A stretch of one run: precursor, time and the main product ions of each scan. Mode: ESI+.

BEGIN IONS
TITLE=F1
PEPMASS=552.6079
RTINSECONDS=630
550.6251 100
552.6057 78
356.3874 50
296.3286 47
272.2969 17
267.2669 17
284.3274 16
357.3923 15
300.3230 13
534.5955 12
297.3278 11
340.3861 10
268.2681 10
298.3470 9
296.2959 9
338.3791 7
301.3246 7
123.1190 7
282.3033 7
109.1045 6
282.2819 6
273.3024 5
549.6055 5
270.3097 5
299.0612 4
339.3849 4
317.3015 4
123.0438 4
111.1053 4
423.4910 4
341.3964 4
149.1344 4
182.1502 4
202.2194 4
517.4204 3
133.9821 3
END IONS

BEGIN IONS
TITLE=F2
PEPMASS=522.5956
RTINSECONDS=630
522.5948 100
296.3272 9
328.3574 5
270.3194 5
282.3134 3
370.3653 3
520.5812 3
352.3514 3
256.3064 3
284.3283 2
520.4589 2
267.2756 2
481.2793 2
520.2661 1
214.2574 1
242.2869 1
268.2967 1
110.0746 1
285.3266 1
477.1918 1
520.1068 1
109.1033 1
257.2992 1
299.2779 1
365.1725 1
114.1297 1
212.2297 1
END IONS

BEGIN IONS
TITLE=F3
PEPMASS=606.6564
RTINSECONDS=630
606.6531 100
296.3305 10
323.3322 7
323.1972 5
324.3436 5
352.3901 5
267.2675 4
604.6752 4
590.6177 3
282.3163 3
284.3265 3
352.3551 3
328.3542 3
590.6563 3
327.2265 3
268.2750 2
310.3073 2
280.2737 2
297.3290 2
325.2000 2
604.4214 2
326.3775 2
591.5723 2
204.1068 2
604.5762 2
95.0818 1
370.3781 1
298.3501 1
307.3113 1
325.3804 1
329.3438 1
354.3657 1
497.2717 1
603.6583 1
240.1260 1
353.4081 1
END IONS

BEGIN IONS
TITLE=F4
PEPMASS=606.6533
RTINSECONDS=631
606.6526 100
267.2673 9
323.3288 8
296.3323 8
323.1944 5
604.6680 5
284.3217 4
352.3521 4
590.6544 3
370.3727 3
350.3730 3
352.3865 3
340.3900 3
329.2424 3
268.2731 3
353.3913 2
244.2624 2
328.3170 2
324.3490 2
325.2015 2
521.9540 2
354.3624 2
327.2238 2
419.3877 2
447.2106 2
329.3605 2
114.1208 2
251.1300 2
325.3426 2
548.4586 2
182.1920 2
546.6083 2
173.1342 2
338.3737 2
END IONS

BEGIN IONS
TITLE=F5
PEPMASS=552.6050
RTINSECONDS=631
550.6230 100
552.6063 87
296.3298 55
356.3838 48
267.2693 19
272.2953 16
338.3757 15
297.3335 14
300.3233 11
357.3897 10
284.3299 10
534.6014 9
340.3854 6
549.6158 6
112.1197 5
273.2947 5
270.3116 5
535.5969 5
268.2651 5
550.5303 5
310.3457 4
97.1038 4
298.3545 4
282.2819 4
536.5362 4
352.3874 4
285.3273 4
297.3075 4
200.1329 3
343.3706 3
265.1422 3
188.1894 3
309.1425 3
314.3029 3
535.4909 3
269.3012 3
END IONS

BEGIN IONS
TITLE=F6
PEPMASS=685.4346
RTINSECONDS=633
685.4337 100
615.4966 49
616.4991 16
617.5022 8
109.1057 4
683.5933 3
331.1887 3
425.3695 3
553.4100 3
390.3417 3
536.6130 3
340.3938 2
144.1334 2
440.2213 2
175.1410 2
283.2467 2
END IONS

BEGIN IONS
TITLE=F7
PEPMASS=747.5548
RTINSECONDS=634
433.3069 100
434.3131 49
492.3159 47
747.5552 27
505.3297 26
493.3253 19
547.3781 12
519.3364 10
524.3068 9
533.3551 9
506.3442 9
319.2273 9
450.2685 8
451.3061 7
378.3264 7
576.4085 7
367.1897 6
449.2705 6
333.2053 6
449.3068 6
393.3083 6
617.4046 6
339.1560 5
494.3259 5
729.5414 5
337.2222 5
575.4055 5
477.3099 5
534.3601 5
269.1859 5
389.2360 4
414.2927 4
423.2565 4
745.5369 4
334.2021 4
185.0509 4
END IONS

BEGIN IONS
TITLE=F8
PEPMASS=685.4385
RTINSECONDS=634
685.4359 100
615.4982 38
616.4982 12
359.2327 5
193.0726 5
267.1739 4
299.2730 4
482.4794 4
163.1465 4
658.5786 4
151.1421 4
191.1814 3
287.1589 3
329.1673 3
301.3243 3
619.4883 3
END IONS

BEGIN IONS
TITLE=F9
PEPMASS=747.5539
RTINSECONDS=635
433.3058 100
434.3090 42
492.3199 32
505.3251 27
747.5505 18
617.4131 15
449.2997 11
618.4258 8
367.1878 8
493.3164 7
506.3227 7
524.3073 7
435.3224 6
431.2895 5
533.3530 5
576.4109 5
337.2334 5
547.3769 4
449.2637 4
319.2175 4
389.2378 4
307.1682 4
525.3141 4
577.4206 4
368.1901 4
575.4102 4
605.4091 4
361.2070 4
511.3334 4
729.5406 4
519.3504 4
405.3000 4
378.3200 4
523.3391 3
333.2018 3
451.2843 3
END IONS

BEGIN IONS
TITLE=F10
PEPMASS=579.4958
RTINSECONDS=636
579.4936 100
300.3256 19
301.3300 5
296.3336 4
270.3139 4
576.6416 4
577.6394 3
282.3185 3
282.2790 3
267.2714 2
177.0535 2
268.3026 2
576.6072 2
323.3369 2
338.3718 2
339.3834 2
411.3016 2
269.3016 2
300.2841 1
298.3092 1
324.3631 1
352.3996 1
163.1075 1
284.3302 1
576.4152 1
175.1557 1
133.9692 1
249.2609 1
356.3984 1
221.0735 1
300.2445 1
563.6430 1
279.1519 1
342.3434 1
537.5227 1
216.2415 1
END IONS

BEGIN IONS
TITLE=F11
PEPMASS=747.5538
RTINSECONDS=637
433.3070 100
617.4201 50
434.3101 27
618.4202 23
747.5573 17
492.3201 9
207.0999 7
505.3282 5
435.3148 5
451.3163 5
319.2264 4
619.4223 4
389.2399 4
729.5554 3
600.4133 3
433.2392 3
452.3195 3
493.3295 3
449.3039 3
506.3402 3
337.2319 3
730.5416 2
524.3089 2
599.4053 2
333.2020 2
519.3583 2
417.2627 2
605.4113 2
533.3698 1
159.0771 1
208.1040 1
177.0500 1
329.1781 1
393.3221 1
418.2823 1
159.1093 1
END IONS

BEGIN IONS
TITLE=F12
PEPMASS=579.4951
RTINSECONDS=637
579.4955 100
300.3238 31
576.6494 5
577.6548 5
352.3929 4
282.2867 4
284.3250 4
562.6384 3
281.2974 3
267.2741 3
356.3893 3
492.5428 3
296.2979 3
323.3260 3
326.3809 2
295.2987 2
270.3049 2
312.3152 2
177.0485 2
239.2333 2
282.3240 2
271.3179 2
109.1052 2
269.2957 2
413.1216 2
353.3906 2
200.1649 2
432.3332 2
268.2967 2
296.3554 2
193.0810 2
367.3752 1
145.0298 1
183.1788 1
157.0977 1
301.3292 1
END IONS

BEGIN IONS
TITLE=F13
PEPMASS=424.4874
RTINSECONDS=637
424.4847 100
338.3770 19
340.3971 5
310.3494 5
339.3809 5
284.3291 4
422.4333 3
341.3984 2
422.4711 2
161.1277 2
171.0162 2
269.1285 2
382.3952 2
210.2280 1
END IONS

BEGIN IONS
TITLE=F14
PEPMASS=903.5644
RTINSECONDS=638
520.2452 100
606.2844 77
903.5631 62
519.2363 35
521.2458 31
607.2857 24
635.2804 22
492.2483 20
575.2729 19
886.5601 19
548.2783 17
593.2719 16
460.2244 13
505.2182 12
461.2302 12
493.2520 10
885.5580 10
703.3541 9
887.5799 9
494.2581 7
515.2483 6
549.2797 6
608.2823 5
522.2484 5
462.2285 5
574.2600 5
576.2586 4
605.2723 4
487.2461 4
488.2449 4
547.2569 4
459.2193 4
487.2085 4
594.2769 4
825.5299 4
773.4221 3
END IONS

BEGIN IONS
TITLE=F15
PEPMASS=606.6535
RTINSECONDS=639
606.6542 100
328.3575 9
296.3294 9
284.3304 9
352.3888 8
323.3337 8
267.2642 5
604.6170 5
300.3240 4
590.6490 4
604.6846 4
340.3991 3
324.3427 3
590.6812 3
352.3582 3
323.1907 3
271.3303 2
326.3762 2
438.3304 2
338.2023 2
321.3020 2
373.2215 2
282.3162 2
268.2701 2
437.3424 2
535.5916 2
591.6593 2
117.9530 2
270.2712 2
354.3622 2
323.2873 2
271.3093 2
END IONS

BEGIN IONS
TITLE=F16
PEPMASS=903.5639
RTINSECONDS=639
606.2825 100
520.2451 92
903.5621 82
521.2501 38
607.2844 34
492.2526 26
460.2254 25
519.2391 25
635.2804 19
575.2759 18
886.5683 17
548.2748 15
461.2274 14
593.2737 13
887.5517 12
885.5521 9
493.2518 8
547.2707 7
515.2416 7
522.2525 7
505.2147 7
533.2573 7
549.2897 7
608.2827 6
594.2756 6
576.2732 5
506.2311 5
578.2740 5
636.2888 5
473.2289 4
592.2648 4
516.2485 4
605.2806 4
459.2153 3
703.3568 3
591.2617 3
END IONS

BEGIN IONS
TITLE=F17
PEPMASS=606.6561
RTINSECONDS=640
606.6554 100
323.3274 10
296.3306 10
267.2710 9
604.6768 8
284.3274 6
352.3891 6
604.6280 6
282.3123 5
328.3517 3
324.3362 3
300.3351 2
591.6733 2
327.1854 2
340.3963 2
571.5714 2
95.0899 2
97.1008 2
END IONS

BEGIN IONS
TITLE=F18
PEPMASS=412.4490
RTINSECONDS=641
356.3880 100
410.4691 50
410.4348 49
357.3897 20
300.3277 12
338.3732 7
340.3908 5
392.4182 5
284.3348 5
282.3157 5
394.4343 4
254.2817 4
268.2946 4
102.0865 3
339.3854 3
358.4065 3
158.9887 3
177.0173 3
350.3842 3
113.1204 3
355.3887 3
155.0665 3
395.4363 3
336.3372 3
END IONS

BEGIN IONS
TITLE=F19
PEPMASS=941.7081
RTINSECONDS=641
853.6202 100
835.6013 49
765.5169 49
854.6248 43
335.2146 38
766.5300 34
941.7004 24
836.6084 22
701.4890 19
684.4913 17
541.3835 16
855.6364 15
629.4710 15
923.7058 14
924.7039 14
740.6032 14
683.4875 13
529.3859 13
855.6027 12
671.4759 11
781.5155 11
477.3478 11
755.5139 11
613.4014 10
445.2534 10
611.4608 10
713.5049 10
725.5338 10
741.5422 9
753.5150 9
825.6199 9
542.3849 9
309.1286 9
597.3841 9
767.5296 9
740.5438 9
END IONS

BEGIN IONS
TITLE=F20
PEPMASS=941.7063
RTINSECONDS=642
853.6110 100
765.5253 89
854.6183 79
835.6053 55
941.7051 46
766.5294 45
541.3896 35
836.6077 33
335.2194 30
701.4969 29
461.3584 26
629.4760 23
713.4980 23
740.5850 22
449.2907 22
855.6096 21
724.5271 20
684.4942 20
377.2627 17
702.4915 17
317.2130 16
923.6974 16
753.5366 16
741.5258 14
205.1192 14
641.4658 13
611.4669 13
711.5184 13
642.4886 13
477.3502 13
755.5820 12
801.5718 12
837.6049 12
571.4048 12
447.3339 11
601.4096 11
END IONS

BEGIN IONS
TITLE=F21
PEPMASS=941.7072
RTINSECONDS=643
853.6138 100
701.4990 54
854.6198 40
741.5343 34
835.6075 34
335.2124 30
723.5180 29
461.3631 29
724.5269 29
765.5312 27
941.7166 23
629.4708 21
740.6026 20
702.4916 20
715.5264 19
683.4897 19
317.2121 19
391.2815 19
477.3618 18
253.0668 18
377.2664 18
630.4938 18
240.0600 17
684.4893 17
836.6094 17
812.6046 16
181.0481 16
519.3691 16
924.6924 16
491.3173 15
766.5258 15
505.3532 14
541.3851 14
713.5195 14
195.0623 14
725.5313 14
END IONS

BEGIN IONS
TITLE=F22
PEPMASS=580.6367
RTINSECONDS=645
578.6486 100
300.3258 87
580.6317 66
301.3287 38
323.3314 18
352.3962 16
267.2686 15
284.3276 14
356.3881 11
282.3184 11
324.3635 11
270.3124 10
295.2986 9
268.3087 9
302.3313 8
296.3376 7
285.3491 7
342.3740 7
338.3810 6
216.2304 6
227.2580 6
345.1344 6
297.3372 6
578.5149 6
462.3254 5
271.3147 5
384.4173 5
324.2853 5
385.4160 5
354.3795 5
340.3705 5
532.5879 5
END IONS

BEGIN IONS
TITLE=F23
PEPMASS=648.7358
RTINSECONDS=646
648.7352 100
191.1045 16
646.7074 11
356.3846 5
340.3866 5
632.6601 5
282.3110 4
191.0864 4
286.3078 4
231.2129 4
95.0855 4
324.3708 4
328.3491 4
337.2706 3
147.1147 3
195.0992 3
370.3714 3
586.0171 3
539.5635 3
366.2322 3
END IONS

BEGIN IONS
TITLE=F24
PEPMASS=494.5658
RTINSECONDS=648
494.5648 100
300.3248 21
284.3315 14
282.3155 10
301.3324 7
269.0657 5
242.2859 5
283.3164 5
492.2955 4
340.3919 4
181.0540 4
184.2113 4
334.7707 4
474.5335 3
191.1799 3
223.0958 3
356.3879 3
109.1038 3
267.3055 3
131.0465 3
341.3518 3
181.9895 3
192.9992 3
226.8870 3
357.3929 3
156.1698 3
338.3777 3
239.2331 3
252.9962 3
253.0438 3
END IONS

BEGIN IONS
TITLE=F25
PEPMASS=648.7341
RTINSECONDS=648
648.7343 100
328.3565 25
191.1049 14
646.7145 8
354.3786 7
230.1854 5
283.2755 5
467.3960 5
307.1730 4
609.5247 4
646.4601 4
233.1952 4
633.6784 4
END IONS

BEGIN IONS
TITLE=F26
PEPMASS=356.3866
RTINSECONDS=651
354.4073 100
310.3466 31
311.3517 10
356.3882 10
142.1585 5
300.3207 5
268.3002 4
282.3137 4
231.2468 3
198.2178 3
272.2924 3
202.2154 3
267.1185 3
212.2413 3
END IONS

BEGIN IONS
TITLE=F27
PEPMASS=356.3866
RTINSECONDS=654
300.3256 100
354.4064 60
301.3274 19
310.3436 18
282.3171 12
311.3518 4
356.3853 4
268.2985 4
286.3148 3
184.2028 3
226.2590 2
224.2367 2
240.2694 2
117.9943 2
212.2303 2
354.3451 2
256.2295 2
269.3089 2
287.3171 2
254.2784 2
302.3431 1
222.2000 1
END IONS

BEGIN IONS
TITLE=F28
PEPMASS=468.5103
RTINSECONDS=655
296.2930 100
272.2949 87
314.3035 84
356.3885 66
297.2973 43
300.3264 38
267.2644 36
466.5352 29
340.3939 27
338.3698 24
339.3828 21
315.3053 19
273.2991 16
357.3881 12
301.3248 11
274.3120 10
326.3622 7
156.1394 6
219.2032 6
451.4775 6
341.4140 5
141.0078 5
282.3192 5
184.2071 5
418.7084 5
336.3614 5
380.3821 5
185.1742 5
364.3935 5
END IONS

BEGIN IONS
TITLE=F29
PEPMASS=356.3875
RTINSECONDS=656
300.3246 100
354.4064 18
301.3269 17
282.3164 9
310.3432 3
302.3347 2
283.3167 2
268.3061 1
311.3477 1
356.3866 1
END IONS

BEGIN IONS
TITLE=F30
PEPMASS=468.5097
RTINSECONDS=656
272.2944 100
314.3061 74
296.2915 69
300.3257 46
273.2953 21
297.3010 20
267.2695 19
340.3977 19
338.3814 18
468.5071 15
298.3080 15
466.5154 12
356.3855 12
339.3796 12
315.3058 10
156.1755 8
301.3252 7
357.3772 7
278.2867 6
282.3117 6
212.2393 6
198.2240 6
302.3400 6
268.2773 5
287.1812 5
316.3437 5
184.2072 5
283.3247 5
412.4207 5
100.1177 4
230.2395 4
281.1218 4
466.3986 4
255.2632 4
END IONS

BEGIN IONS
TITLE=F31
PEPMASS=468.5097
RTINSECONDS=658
272.2948 100
296.2945 63
314.3088 51
300.3271 38
356.3862 29
466.5260 25
298.3111 25
338.3790 22
315.3038 20
340.3934 19
273.3013 18
254.2792 15
267.2686 14
183.1788 11
297.2972 9
341.3998 9
380.3895 8
268.2830 8
171.1575 7
272.2418 6
301.3361 6
282.3103 6
127.1105 6
383.4052 6
128.1396 5
169.0329 5
260.2050 5
273.2614 5
107.0851 5
255.2862 5
334.7954 5
339.3710 5
364.0328 5
213.0490 5
224.2325 5
198.2087 4
END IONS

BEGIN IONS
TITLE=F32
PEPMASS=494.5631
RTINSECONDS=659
494.5633 100
300.3249 11
284.3325 8
283.3191 7
112.1169 3
242.2738 3
228.2646 3
338.3881 3
338.3077 3
107.0861 3
298.3085 3
282.3190 3
274.3006 2
208.8838 2
270.2802 2
125.0634 2
186.2293 2
301.3447 2
253.1418 2
326.3593 2
163.1515 2
299.2899 2
327.3527 2
491.3186 2
216.2357 2
356.3867 2
END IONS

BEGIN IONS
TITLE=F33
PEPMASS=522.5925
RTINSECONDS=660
522.5910 100
520.5820 7
284.3317 5
296.3328 4
310.3464 4
271.3175 4
268.2971 4
270.3152 3
270.2859 2
356.3911 2
354.3636 2
124.1185 2
350.3316 2
422.4669 2
520.4651 2
506.5671 2
276.2063 1
97.0656 1
506.6106 1
507.4435 1
137.0980 1
END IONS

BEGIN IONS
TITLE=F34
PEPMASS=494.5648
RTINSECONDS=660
494.5650 100
300.3293 14
282.3123 10
216.2298 6
284.3309 5
132.9848 4
251.1254 4
128.1467 4
127.1345 4
280.3173 4
296.3235 4
324.3679 4
109.1021 4
256.2936 4
95.0872 3
119.0123 3
115.1292 3
285.3360 3
394.4394 3
185.0516 3
338.3908 3
342.3990 3
242.2925 3
270.3125 3
END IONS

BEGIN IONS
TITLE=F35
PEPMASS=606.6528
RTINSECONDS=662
606.6513 100
267.2668 8
328.3590 8
296.3305 8
323.3270 8
340.3938 6
268.2735 4
352.3907 4
604.6723 4
284.3280 4
604.6167 4
282.3130 4
590.6600 2
329.3601 2
338.3821 2
109.1059 2
300.3242 2
370.3671 2
310.3092 2
216.1920 2
591.6457 2
197.1858 2
239.2290 2
298.3162 2
356.3820 2
380.4423 2
450.6886 2
135.1145 2
577.1209 2
603.4308 2
282.9630 2
354.3788 2
END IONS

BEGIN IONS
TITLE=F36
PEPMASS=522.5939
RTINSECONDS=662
522.5948 100
268.3012 6
270.3194 5
284.3305 5
300.3246 4
520.5948 3
520.5295 2
256.2903 2
254.2847 2
330.8417 2
453.2140 1
163.1587 1
324.3292 1
296.3440 1
298.3133 1
222.1275 1
340.3910 1
352.3665 1
497.8149 1
240.2416 1
506.5609 1
312.3627 1
271.2789 1
272.3042 1
END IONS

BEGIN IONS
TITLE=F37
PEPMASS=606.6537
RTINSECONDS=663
606.6534 100
296.3305 8
267.2694 8
590.6603 7
352.3949 6
300.3233 5
604.6790 5
328.3593 5
282.3124 4
323.3269 4
284.3382 4
604.6233 3
340.4020 2
137.1330 2
352.3638 2
603.4413 2
299.3253 2
353.3929 2
485.3939 2
225.1167 2
588.6544 2
408.4343 2
604.3834 2
590.6068 1
177.1228 1
313.3646 1
370.3830 1
125.1229 1
326.3712 1
207.0844 1
239.1478 1
294.2798 1
350.2910 1
324.3201 1
END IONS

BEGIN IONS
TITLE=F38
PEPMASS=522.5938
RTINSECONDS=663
522.5952 100
296.3325 7
520.5885 6
270.3174 6
268.2995 5
271.3193 5
356.3935 4
270.2745 3
239.2364 3
282.3185 2
155.1855 2
210.1487 2
189.1655 2
330.3629 2
173.1133 2
323.3156 2
407.3893 2
109.1001 2
250.2173 2
267.2679 2
111.1185 2
254.2850 2
242.2692 2
284.3385 2
377.2012 2
211.0746 2
240.2605 2
379.2076 2
519.3569 2
519.4175 2
127.0775 2
165.1620 2
96.0799 2
END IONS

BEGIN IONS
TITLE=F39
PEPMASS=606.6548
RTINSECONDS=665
606.6541 100
323.3314 8
604.6553 6
356.3914 6
352.3910 6
267.2592 6
296.3311 5
270.3136 3
282.3160 3
328.3566 3
590.6500 2
300.3238 2
329.3505 2
354.4072 2
340.3892 2
203.0714 2
420.4162 2
590.6191 2
326.3804 2
353.3911 2
END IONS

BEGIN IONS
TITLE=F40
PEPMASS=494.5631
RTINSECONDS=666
494.5642 100
300.3244 20
282.3204 6
216.2280 6
338.3846 5
284.3281 5
144.1401 5
109.1097 4
363.1204 4
492.2725 4
174.1870 4
291.0695 3
173.1653 3
354.8084 3
476.5241 3
298.3094 3
229.0212 3
267.1206 3
340.3576 3
270.3175 3
END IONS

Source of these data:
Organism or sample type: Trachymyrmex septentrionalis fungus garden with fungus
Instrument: maXis
Run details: extract: dichloromethane-methanol 2:1; method: C18 reverse phase, ESI positive, maXis Q-TOF; strain: JKS1884; material: fungus garden
Data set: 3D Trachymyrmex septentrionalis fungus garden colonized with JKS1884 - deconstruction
